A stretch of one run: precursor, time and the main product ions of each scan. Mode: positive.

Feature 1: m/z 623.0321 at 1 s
623.0325	100
559.0191	4
558.0153	26
541.0081	9
540.0037	86
477.9851	31
475.9893	17
457.9815	5
455.9824	15
415.9665	9
413.9680	12
393.9633	18
353.9457	4
351.9513	7
331.9433	10
325.2022	5
289.9324	6
287.9352	4

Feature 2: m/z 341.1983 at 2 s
341.1995	100
339.1867	32
331.2022	5
206.9079	5
177.1393	7
173.0715	6
133.0746	6
98.9546	8

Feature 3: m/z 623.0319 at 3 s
623.0319	100
558.0145	28
541.0070	9
540.0043	76
477.9866	26
475.9893	15
457.9755	5
455.9822	15
415.9660	11
413.9701	10
393.9631	14
373.9565	4
353.9471	3
351.9512	6
331.9456	8
325.2025	5
289.9297	4

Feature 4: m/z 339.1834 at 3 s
339.1833	100
337.1575	8
251.1673	7
188.9001	8
137.0774	8
134.9572	7
133.0744	9
101.0295	8

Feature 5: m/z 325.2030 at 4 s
325.2024	100
323.1842	14
280.9282	10
262.9168	6
226.8935	6
224.9213	6
222.8778	5
194.9155	5
180.0753	5
157.0770	5
144.9677	7
93.0369	5

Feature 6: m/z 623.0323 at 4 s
623.0317	100
558.0148	28
541.0067	10
540.0037	80
478.9822	4
477.9853	28
475.9904	18
457.9770	4
455.9823	14
415.9657	9
413.9703	10
393.9632	16
351.9514	6
331.9413	6
325.2047	6
289.9308	5

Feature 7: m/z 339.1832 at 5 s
339.1827	100
337.1848	8
331.2184	10
161.1112	7

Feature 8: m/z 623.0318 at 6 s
623.0319	100
559.0160	4
558.0139	29
541.0074	10
540.0040	90
477.9862	37
475.9895	20
455.9821	16
415.9658	12
413.9716	14
393.9624	21
353.9462	4
351.9507	7
331.9434	10
325.2033	6
290.9151	5
289.9309	5
125.9635	5

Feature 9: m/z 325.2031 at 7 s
325.2009	100
323.1869	10
222.8779	6
204.8700	8
95.0499	6

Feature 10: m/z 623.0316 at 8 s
623.0320	100
558.0154	22
541.0077	10
540.0038	76
477.9867	27
475.9897	19
457.9785	5
455.9847	16
415.9679	10
413.9700	9
393.9627	15
351.9527	6
331.9433	9
325.2024	7
289.9299	5

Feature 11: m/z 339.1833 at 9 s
339.1853	100
337.1729	19
234.9259	9
217.1384	9
161.0717	16
137.0654	10
131.0575	11
95.0515	9
91.0245	15

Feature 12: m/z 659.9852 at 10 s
359.2079	9
358.1986	7
357.1950	17
356.2195	10
356.1855	9
355.2153	23
355.1784	31
353.2001	6
344.2212	9
343.2133	24
342.2036	27
341.1989	100
340.1886	7
339.1846	29
327.2170	13
326.2036	7
325.2016	21
323.1841	7

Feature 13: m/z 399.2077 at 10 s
399.2071	100
397.2203	3
357.1902	6
342.2048	4
341.1963	14
341.0779	2
340.1852	10
339.1814	19
271.9238	3
244.8936	3
232.9143	4
133.9427	6
116.9317	2
115.9319	5
109.0731	3

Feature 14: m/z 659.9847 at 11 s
359.2091	6
358.1987	6
357.1931	28
356.2116	7
356.1831	13
355.2154	30
355.1783	32
353.2011	7
345.2305	10
345.1936	5
344.2196	6
343.2146	26
342.2018	27
341.1978	100
340.1881	11
339.1816	26
327.2234	8
325.2041	15

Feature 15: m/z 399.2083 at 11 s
399.2062	100
375.9514	4
359.1802	4
342.2020	4
341.1974	20
340.1823	10
339.1798	26
337.1747	4
328.9382	4
290.9130	4
271.9139	3
262.9124	5
260.9167	4
158.9952	4
147.0911	5
130.9722	4
115.9323	13

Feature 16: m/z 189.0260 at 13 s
162.9679	17
147.0019	21
142.0708	9
137.0145	46
128.9864	27
127.9927	14
126.9478	9
120.0026	11
119.0015	91
110.9845	11
109.9772	18
102.9859	9
100.9879	100
99.9915	15
84.9910	12
84.0463	20
82.9739	22
68.9453	11

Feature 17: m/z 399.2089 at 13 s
276.9625	14
270.0243	12
254.0384	46
240.9380	12
236.0258	27
220.9622	24
219.9670	30
218.9658	100
201.9536	12
200.9548	40
198.9180	14
192.9639	12
190.9672	16
190.0715	45
190.0303	12
184.9393	16
182.9410	46
172.0594	15

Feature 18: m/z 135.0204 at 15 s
125.0178	5
119.9627	15
119.0057	8
110.0296	25
104.9371	12
102.9218	13
100.9055	8
96.0122	16
94.0327	100
93.0247	22
92.0163	54
81.9805	4
80.0138	5
79.0065	16
77.9988	30
72.9914	8
65.0002	13
62.9886	8

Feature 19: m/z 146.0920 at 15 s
146.0922	100
144.0760	58
130.0574	2
128.0429	6
115.0268	1
114.0250	3
104.0757	1
102.9476	1
102.0595	17
98.0618	2
88.0171	2
87.0094	8
85.0539	3
84.0470	3
84.0099	1

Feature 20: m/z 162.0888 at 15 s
162.0890	100
160.0732	4
146.0540	1
133.0070	1
130.0593	2
117.0268	1
116.0779	3
114.0613	1
103.0646	1
103.0080	3
102.0601	18
100.0435	1
98.0639	1
84.9944	2
83.0379	1
60.9894	1
60.0417	1
58.0270	1

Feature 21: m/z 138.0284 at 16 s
138.0284	100
136.0125	2
125.0188	2
119.0055	3
111.0334	1
110.0296	11
110.0043	2
96.0119	13
95.0360	4
94.0324	54
93.0239	18
92.0162	34
80.0146	3
79.0060	9
77.9984	22
65.0013	3

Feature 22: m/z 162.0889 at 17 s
162.0892	100
160.0726	4
146.0570	2
131.0614	1
130.0588	1
128.0781	1
116.0778	4
115.0348	1
114.9913	1
114.0633	1
103.0629	3
103.0080	4
102.0593	23
84.9942	2
72.0066	1
60.9870	1
60.0426	1
58.0273	2

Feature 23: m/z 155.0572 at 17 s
155.0572	45
137.0447	11
111.0588	8
110.0533	64
109.0457	100
95.0277	22
68.0117	3

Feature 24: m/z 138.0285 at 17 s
138.0286	100
136.0120	3
125.0185	3
119.0070	8
110.0293	14
110.0042	4
109.0087	2
97.0169	3
96.0122	14
95.0352	5
94.0324	58
93.0241	14
92.0163	40
80.0148	2
79.0058	7
77.9983	21
67.0173	2
65.0004	5

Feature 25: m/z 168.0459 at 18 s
168.0457	100
166.0633	40
148.0468	4
138.0272	4
124.0458	4
122.0640	13
121.0590	68
120.0520	33
110.0553	5
109.0444	12
108.9641	5
107.0389	6
106.0334	12
102.0585	5
95.0293	4
94.0320	5
84.9260	27
79.0186	6

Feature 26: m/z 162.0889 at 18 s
162.0895	100
160.0742	5
156.0445	3
155.0365	10
145.0579	10
144.0545	96
143.0470	34
142.0396	4
127.0276	6
118.0330	4
117.0396	19
116.0228	6
115.0241	15
103.0211	4
102.0596	21
100.0426	4
91.0211	6
58.0269	5

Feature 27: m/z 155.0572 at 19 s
155.0571	42
137.0448	10
111.0596	9
110.0532	61
109.0458	100
95.0274	21
68.0124	4

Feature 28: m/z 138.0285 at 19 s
138.0287	100
136.0112	5
125.0174	3
119.0062	5
110.0290	12
110.0037	3
96.0114	11
95.0355	4
94.0324	58
94.0068	3
93.0231	18
92.0165	36
79.0064	9
77.9983	14
77.0037	2
67.0132	2
65.9946	1
65.0006	3

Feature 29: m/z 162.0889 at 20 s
162.0885	100
155.0360	5
147.0605	2
145.0579	3
144.0551	28
143.0486	11
130.0535	3
128.0336	4
121.9908	2
118.0446	3
117.0406	10
116.0287	2
115.0233	6
105.0387	2
104.0206	2
103.0640	3
103.0073	4
102.0586	16

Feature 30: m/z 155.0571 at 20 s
155.0573	46
138.0462	2
137.0445	9
111.0599	6
110.0532	61
109.0457	100
96.0316	2
95.0277	18
68.0124	2

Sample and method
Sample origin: Sarcophyton trocheliophorum
MS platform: maXis
Material: soft coral crude extract
Setting: Short Drop-Off
Method: C18 reverse phase, ESI positive, maXis
Extract: dichloromethane-methanol (1:1)
Latitude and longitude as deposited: 7.27 N, 134.53 E
Project: Sarcophyton coral samples from Palau
